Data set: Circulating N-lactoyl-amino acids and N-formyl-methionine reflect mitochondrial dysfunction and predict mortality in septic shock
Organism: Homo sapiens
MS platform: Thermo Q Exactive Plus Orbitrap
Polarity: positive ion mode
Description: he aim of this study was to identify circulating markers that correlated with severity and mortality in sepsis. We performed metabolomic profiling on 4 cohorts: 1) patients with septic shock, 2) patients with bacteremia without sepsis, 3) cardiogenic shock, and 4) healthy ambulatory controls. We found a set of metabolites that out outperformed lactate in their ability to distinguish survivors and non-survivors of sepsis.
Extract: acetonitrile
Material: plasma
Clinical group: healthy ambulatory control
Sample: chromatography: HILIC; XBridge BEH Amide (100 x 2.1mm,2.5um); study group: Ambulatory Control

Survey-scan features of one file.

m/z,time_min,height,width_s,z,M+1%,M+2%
400.342,1.82,7.5e5,7,1,34,-
118.086,1.82,5.6e5,6,-,-,-
424.342,1.82,5.4e5,6,1,29,-
476.276,1.82,4.3e5,6,1,20,-
676.546,1.82,4.2e5,7,1,21,-
673.527,1.82,2.7e5,7,1,40,-
132.102,1.82,2.5e5,7,-,-,-
452.277,1.82,2.3e5,7,-,-,-
195.113,1.82,2.1e5,7,-,-,-
904.589,1.82,2.0e5,6,-,-,-
490.291,1.82,1.8e5,7,-,-,-
145.076,1.82,1.6e5,14,-,-,-
128.107,1.82,1.4e5,18,-,-,-
647.511,1.82,1.4e5,8,-,-,-
727.573,1.82,1.3e5,5,-,-,-
627.534,1.82,1.3e5,7,1,62,-
717.589,1.82,1.0e5,6,-,-,-
845.655,1.82,9.9e4,12,-,-,-
112.076,1.82,9.4e4,17,-,-,-
187.133,1.82,9.4e4,6,-,-,-
77.949,1.82,8.3e4,6,-,-,-
500.304,1.82,6.4e4,12,-,-,-
706.586,1.82,5.9e4,10,-,-,-
154.086,1.82,5.6e4,22,-,-,-
78.285,1.82,5.6e4,6,-,-,-
300.134,1.82,5.5e4,13,-,-,-
815.690,1.82,5.2e4,30,-,-,-
151.087,1.82,5.1e4,6,-,-,-
100.070,1.82,4.8e4,7,-,-,-
136.076,1.82,4.7e4,19,-,-,-
358.277,1.82,4.5e4,7,-,-,-
841.624,1.82,4.5e4,10,-,-,-
132.044,1.82,4.5e4,11,-,-,-
822.634,1.82,4.4e4,14,-,-,-
218.092,1.84,7.5e5,13,-,-,-
398.326,1.84,3.7e5,7,1,26,-
101.073,1.84,1.5e5,8,-,-,-
199.144,1.84,1.5e5,7,-,-,-
97.040,1.84,1.3e5,26,-,-,-
422.326,1.84,1.1e5,6,-,-,-
130.086,1.84,1.1e5,22,-,-,-
175.034,1.84,1.1e5,7,-,-,-
386.326,1.84,6.4e4,6,-,-,-
517.331,1.84,5.2e4,13,-,-,-
168.102,1.84,4.5e4,12,-,-,-
661.527,1.84,4.0e4,6,-,-,-
396.310,1.86,1.5e5,10,-,-,-
141.102,1.86,1.3e5,8,-,-,-
725.556,1.86,1.2e5,12,-,-,-
169.097,1.86,1.1e5,13,-,-,-
394.295,1.86,8.1e4,11,-,-,-
145.105,1.86,7.6e4,10,-,-,-
188.092,1.86,5.6e4,10,-,-,-
723.541,1.86,5.1e4,12,-,-,-
115.087,1.86,4.5e4,25,-,-,-
830.565,1.86,4.3e4,8,-,-,-
117.102,1.86,4.1e4,26,-,-,-
864.621,1.86,3.4e4,8,-,-,-
697.523,1.86,3.2e4,10,-,-,-
88.058,1.86,3.2e4,7,-,-,-
369.351,1.86,3.1e4,5,-,-,-
192.159,1.88,3.9e5,22,-,-,-
372.311,1.88,3.3e5,8,1,19,-
583.254,1.88,2.5e5,14,1,34,-
182.069,1.88,1.2e5,12,-,-,-
182.081,1.88,1.0e5,8,-,-,-
330.246,1.88,9.8e4,8,-,-,-
187.144,1.88,6.7e4,13,-,-,-
392.278,1.88,6.0e4,19,-,-,-
149.071,1.88,5.8e4,17,-,-,-
85.028,1.88,4.9e4,10,-,-,-
176.139,1.88,3.1e4,13,-,-,-
115.050,1.90,1.0e5,13,-,-,-
222.098,1.90,1.0e5,12,-,-,-
219.096,1.90,7.4e4,14,-,-,-
155.106,1.90,6.2e4,14,-,-,-
199.001,1.90,4.9e4,20,-,-,-
95.085,1.90,4.6e4,22,-,-,-
80.050,1.92,6.7e5,6,-,-,-
213.098,1.92,1.8e5,10,-,-,-
369.282,1.92,1.5e5,23,-,-,-
158.060,1.92,1.2e5,42,-,-,-
87.398,1.92,1.2e5,5,-,-,-
804.552,1.92,9.0e4,17,1,52,-
552.402,1.92,7.7e4,14,-,-,-
874.783,1.92,7.2e4,23,1,58,-
168.065,1.92,6.2e4,23,-,-,-
346.009,1.92,5.3e4,24,-,-,-
183.113,1.92,5.1e4,17,-,-,-
592.469,1.92,4.4e4,8,-,-,-
848.768,1.92,4.4e4,22,-,-,-
129.139,1.92,4.2e4,10,-,-,-
174.079,1.92,4.1e4,16,-,-,-
447.310,1.92,2.9e4,7,-,-,-
114.091,1.94,7.3e5,16,-,-,-
480.344,1.94,6.2e5,25,1,25,-
178.089,1.94,3.2e5,14,-,-,-
582.423,1.94,2.8e5,29,-,-,-
566.321,1.94,2.1e5,13,1,37,-
173.071,1.94,2.1e5,23,-,-,-
226.180,1.94,2.1e5,20,-,-,-
562.327,1.94,2.0e5,11,-,-,-
560.311,1.94,1.8e5,22,1,30,-
142.086,1.94,1.3e5,16,-,-,-
572.369,1.94,1.1e5,28,-,-,-
100.081,1.94,1.0e5,8,-,-,-
590.321,1.94,8.1e4,10,-,-,-
196.097,1.94,6.2e4,12,-,-,-
161.018,1.94,6.2e4,13,-,-,-
155.081,1.94,5.2e4,23,-,-,-
138.066,1.94,4.9e4,14,-,-,-
582.295,1.94,4.7e4,20,-,-,-
147.055,1.94,4.5e4,28,-,-,-
626.391,1.94,3.7e4,6,-,-,-
138.091,1.94,3.1e4,14,-,-,-
195.123,1.96,2.3e5,12,-,-,-
72.081,1.96,2.3e5,18,-,-,-
239.149,1.96,1.4e5,13,-,-,-
144.982,1.96,9.1e4,26,-,-,-
604.408,1.96,5.4e4,11,-,-,-
159.113,1.96,4.8e4,83,-,-,-
124.039,1.96,4.3e4,83,-,-,-
227.175,1.96,4.1e4,12,-,-,-
329.005,1.96,3.8e4,45,-,-,-
344.227,1.98,1.5e5,16,-,-,-
846.665,1.98,6.2e4,14,-,-,-
283.175,1.98,4.7e4,10,-,-,-
415.339,1.98,4.5e4,22,-,-,-
172.097,1.98,4.3e4,25,-,-,-
352.165,2.00,1.4e5,34,-,-,-
119.090,2.00,7.9e4,19,-,-,-
169.035,2.00,7.9e4,12,-,-,-
563.330,2.00,6.5e4,23,-,-,-
135.080,2.00,6.0e4,19,-,-,-
303.218,2.00,5.3e4,29,-,-,-
298.097,2.00,5.1e4,14,-,-,-
536.298,2.00,4.0e4,12,-,-,-
313.153,2.00,3.9e4,22,-,-,-
552.378,2.00,3.9e4,7,-,-,-
388.253,2.02,1.8e5,16,1,25,-
432.280,2.02,1.6e5,18,1,17,-
300.201,2.02,1.1e5,14,-,-,-
200.128,2.02,4.5e4,11,-,-,-
206.067,2.02,3.8e4,23,-,-,-
165.066,2.04,8.0e4,12,-,-,-
143.118,2.04,7.5e4,12,-,-,-
89.071,2.04,3.9e4,18,-,-,-
126.091,2.06,3.5e5,14,-,-,-
151.096,2.06,1.6e5,8,-,-,-
125.107,2.06,1.3e5,13,-,-,-
207.110,2.06,1.2e5,12,-,-,-
628.536,2.06,5.8e4,7,-,-,-
887.562,2.06,5.0e4,7,-,-,-
110.060,2.06,4.3e4,38,-,-,-
186.125,2.06,4.2e4,10,-,-,-
109.076,2.06,3.7e4,7,-,-,-
345.282,2.08,1.7e5,26,-,-,-
79.021,2.08,1.5e5,10,-,-,-
243.181,2.08,1.5e5,12,1,20,-
476.306,2.08,1.2e5,18,-,-,-
414.336,2.08,1.1e5,28,-,-,-
151.061,2.08,8.5e4,11,-,-,-
905.592,2.08,8.0e4,10,-,-,-
337.142,2.08,7.3e4,28,-,-,-
213.115,2.08,7.0e4,19,-,-,-
236.185,2.08,6.6e4,11,-,-,-
85.028,2.08,5.7e4,7,-,-,-
168.123,2.08,4.7e4,7,-,-,-
353.169,2.08,4.2e4,18,-,-,-
300.142,2.08,3.5e4,11,-,-,-
524.404,2.10,9.7e4,25,-,-,-
504.341,2.10,8.0e4,8,-,-,-
318.133,2.10,7.0e4,25,-,-,-
173.128,2.10,6.5e4,13,-,-,-
87.398,2.10,6.2e4,7,-,-,-
367.267,2.10,5.8e4,22,-,-,-
603.534,2.10,5.7e4,12,-,-,-
199.108,2.10,5.6e4,12,-,-,-
198.112,2.10,5.0e4,24,-,-,-
228.232,2.10,4.7e4,74,-,-,-
94.065,2.10,4.6e4,14,-,-,-
343.295,2.10,4.4e4,19,-,-,-
573.373,2.10,3.8e4,19,-,-,-
780.455,2.10,3.7e4,10,-,-,-
876.558,2.10,3.4e4,6,-,-,-
170.081,2.10,3.3e4,11,-,-,-
524.275,2.10,3.0e4,11,-,-,-
551.389,2.12,5.8e4,25,-,-,-
876.798,2.12,5.7e4,31,-,-,-
880.590,2.12,5.0e4,7,-,-,-
592.468,2.12,4.4e4,11,-,-,-
149.063,2.12,4.0e4,8,-,-,-
257.303,2.12,3.3e4,7,-,-,-
85.040,2.12,3.2e4,14,-,-,-
126.895,2.12,3.0e4,10,-,-,-
111.092,2.12,3.0e4,11,-,-,-
72.081,2.14,2.2e5,8,-,-,-
244.190,2.14,2.0e5,23,-,-,-
497.381,2.14,1.5e5,10,-,-,-
494.361,2.14,6.2e4,6,-,-,-
